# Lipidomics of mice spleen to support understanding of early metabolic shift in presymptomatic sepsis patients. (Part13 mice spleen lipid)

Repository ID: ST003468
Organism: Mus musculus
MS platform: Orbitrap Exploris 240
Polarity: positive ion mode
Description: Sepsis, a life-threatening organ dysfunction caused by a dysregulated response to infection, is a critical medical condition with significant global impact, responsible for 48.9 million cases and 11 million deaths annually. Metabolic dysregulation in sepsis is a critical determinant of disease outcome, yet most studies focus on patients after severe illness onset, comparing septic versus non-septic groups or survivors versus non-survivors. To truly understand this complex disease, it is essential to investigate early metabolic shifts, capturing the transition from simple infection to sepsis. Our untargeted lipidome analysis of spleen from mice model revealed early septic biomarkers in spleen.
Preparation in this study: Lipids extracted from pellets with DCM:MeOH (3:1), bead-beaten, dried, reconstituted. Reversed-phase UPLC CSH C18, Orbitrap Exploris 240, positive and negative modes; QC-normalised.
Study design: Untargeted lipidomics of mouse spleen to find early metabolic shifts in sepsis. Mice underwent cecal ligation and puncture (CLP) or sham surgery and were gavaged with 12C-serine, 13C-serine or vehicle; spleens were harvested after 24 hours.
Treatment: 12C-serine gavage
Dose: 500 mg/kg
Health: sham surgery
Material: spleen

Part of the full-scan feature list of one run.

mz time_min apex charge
1063.303 16.13 1.5e6 -
900.280 16.13 3.9e5 1
877.726 16.15 1.5e6 1
914.818 16.15 6.3e5 1
928.833 16.16 1.4e6 1
893.700 16.16 9.5e5 1
903.741 16.17 1.4e6 1
954.848 16.17 1.4e6 1
919.715 16.17 9.8e5 1
940.833 16.17 5.9e5 1
926.809 16.17 4.0e5 1
922.785 16.20 2.7e5 1
896.769 16.20 2.0e5 1
948.801 16.20 2.0e5 1
782.723 16.21 3.9e5 1
1425.392 16.23 5.9e5 1
1424.392 16.23 4.1e5 -
787.678 16.23 2.1e5 1
1100.312 16.25 9.9e5 -
936.790 16.26 4.3e5 2
936.289 16.26 2.0e5 -
808.739 16.26 1.9e5 -
931.758 16.30 2.0e5 1
982.866 16.31 1.9e5 1
929.757 16.33 1.9e5 -
898.786 16.34 5.3e5 1
872.772 16.34 2.4e5 1
709.516 16.35 2.0e5 -
1137.822 16.36 1.6e6 2
855.814 16.36 7.6e5 -
1137.320 16.36 7.0e5 -
924.802 16.36 3.3e5 1
919.725 16.36 2.4e5 -
892.542 16.36 2.3e5 -
843.814 16.36 1.9e5 -
964.711 16.36 1.8e5 -
844.816 16.36 1.7e5 -
610.625 16.36 1.7e5 -
884.855 16.37 1.5e6 -
833.748 16.37 1.0e6 -
856.819 16.37 9.4e5 -
870.833 16.37 7.8e5 -
899.876 16.37 6.4e5 1
913.894 16.37 5.2e5 1
849.721 16.37 4.8e5 -
902.741 16.37 3.3e5 1
723.535 16.37 2.9e5 -
892.712 16.37 2.5e5 1
950.816 16.37 2.0e5 -
869.146 16.37 1.9e5 -
983.712 16.37 1.8e5 -
836.957 16.37 1.8e5 -
227.451 16.37 1.8e5 -
202.078 16.38 1.4e6 1
973.798 16.38 4.0e5 2
203.086 16.38 3.1e5 -
748.544 16.38 1.9e5 1
796.739 16.39 1.3e6 1
822.754 16.39 1.1e6 1
878.815 16.39 6.0e5 1
801.693 16.39 5.3e5 1
827.710 16.39 4.5e5 1
838.785 16.39 3.0e5 1
864.801 16.39 2.7e5 1
1499.409 16.39 2.4e5 -
852.801 16.40 6.1e5 1
752.561 16.40 2.4e5 -
764.574 16.40 1.8e5 -
843.684 16.40 1.7e5 -
853.727 16.41 1.4e6 1
869.700 16.41 6.6e5 1
890.818 16.41 5.1e5 1
817.669 16.41 2.1e5 1
904.832 16.42 1.6e6 1
895.715 16.42 1.4e6 1
916.833 16.42 1.0e6 1
956.864 16.44 1.6e6 1
905.757 16.44 1.5e6 1
921.731 16.44 9.1e5 1
942.849 16.44 6.2e5 1
928.833 16.44 4.4e5 1
892.827 16.45 7.4e5 1
1174.831 16.47 1.2e6 2
1174.331 16.47 5.1e5 -
1010.307 16.50 2.0e5 2
810.755 16.52 5.5e5 1
1128.990 16.54 5.9e5 1
866.818 16.54 4.1e5 1
815.710 16.54 3.3e5 1
1211.340 16.57 3.6e5 2
954.835 16.59 2.2e5 1
926.817 16.64 2.8e5 1
1248.349 16.67 2.5e5 2
850.786 16.68 2.1e6 1
906.848 16.68 1.2e6 1
881.757 16.68 1.1e6 1
855.741 16.68 1.0e6 1
871.715 16.68 5.0e5 1
892.832 16.68 4.1e5 1
824.770 16.69 1.8e6 1
932.864 16.69 1.4e6 1
880.833 16.69 1.2e6 1
829.726 16.69 8.4e5 1
897.731 16.69 6.3e5 1
918.849 16.69 5.5e5 1
866.818 16.69 4.0e5 1
845.700 16.69 3.6e5 1
944.865 16.69 3.5e5 1
930.847 16.69 2.8e5 1
902.817 16.70 1.7e6 1
958.880 16.70 8.7e5 1
907.773 16.70 8.1e5 1
923.747 16.70 4.5e5 1
928.831 16.70 2.2e5 1
1327.014 16.70 1.9e5 1
1084.827 16.72 2.2e5 2
1285.860 16.76 4.6e5 2
1122.336 16.81 2.2e5 2
894.849 16.83 4.4e5 1
1322.868 16.83 2.5e5 2
843.742 16.83 2.0e5 1
864.800 16.83 1.7e5 1
960.890 16.85 8.1e5 1
838.785 16.85 5.2e5 1
774.690 16.86 2.7e5 -
1332.317 16.87 1.2e6 -
680.634 16.87 8.4e5 1
1354.252 16.87 7.2e5 1
1026.995 16.87 5.7e5 1
1316.294 16.87 5.7e5 1
700.598 16.87 3.8e5 1
696.608 16.87 3.4e5 1
548.504 16.87 2.6e5 1
703.709 16.87 2.0e5 -
1337.262 16.88 4.2e5 -
674.672 16.88 2.3e5 -
1326.278 16.88 2.2e5 1
909.788 16.94 2.0e5 1
878.817 16.95 5.6e5 1
857.757 16.95 4.6e5 1
904.832 16.95 3.8e5 1
934.879 16.95 3.3e5 1
883.773 16.95 2.8e5 1
852.802 16.97 8.3e5 1
908.864 16.97 5.6e5 1
873.732 16.97 2.1e5 1
1434.396 17.07 1.7e5 2
866.817 17.09 1.7e5 -
1279.182 17.10 2.4e5 1
1028.953 17.19 3.8e5 1
880.833 17.22 6.5e5 1
936.895 17.22 4.3e5 1
885.789 17.22 3.2e5 1
1279.181 17.42 3.6e5 1
1284.136 17.42 1.8e5 1
1335.244 17.42 1.7e5 1
908.864 17.45 3.8e5 1
964.927 17.45 3.0e5 1
913.820 17.45 1.8e5 1
1097.015 17.49 2.7e5 1
1127.062 17.53 2.6e5 1
1347.244 17.66 2.0e5 1
936.895 17.67 1.7e5 1
992.959 17.67 1.7e5 1
1195.124 17.78 1.1e6 1
1216.054 17.78 2.4e5 1
487.393 18.01 2.1e5 -
459.362 18.01 2.1e5 -
1284.117 18.03 4.5e5 1
473.377 18.03 2.4e5 1
1331.250 18.23 7.3e5 1
1352.180 18.23 1.8e5 1
371.240 19.05 4.3e5 -
228.105 19.71 7.7e5 -
243.942 20.14 2.2e5 -
722.582 20.64 2.0e5 -
721.579 20.72 3.7e5 -
216.923 20.81 3.3e5 -
360.363 20.99 1.4e6 1
332.331 20.99 1.7e5 -
488.301 21.01 2.1e6 -
226.951 21.01 1.4e6 -
415.212 21.01 7.7e5 -
295.957 21.01 6.3e5 1
272.944 21.01 5.0e5 1
217.105 21.01 3.6e5 1
474.286 21.01 2.8e5 -
430.914 21.02 6.3e5 -
362.926 21.02 4.6e5 -
498.901 21.02 3.3e5 -
408.919 21.02 2.8e5 1
279.179 21.02 2.0e5 -
476.907 21.02 1.7e5 -
395.411 21.03 4.2e5 1
566.889 21.03 3.3e5 -
634.876 21.03 2.7e5 -
242.925 21.03 2.5e5 -
492.884 21.03 2.2e5 -
702.864 21.03 2.0e5 -
560.871 21.03 1.8e5 -
288.922 21.04 7.9e5 1
424.897 21.04 2.9e5 -
304.895 21.04 2.3e5 -
220.935 21.04 1.8e5 -
379.014 21.18 2.3e5 -
379.014 21.90 4.6e5 -
388.394 21.90 2.8e5 -
415.212 21.90 2.5e5 -
488.301 21.90 2.0e5 -
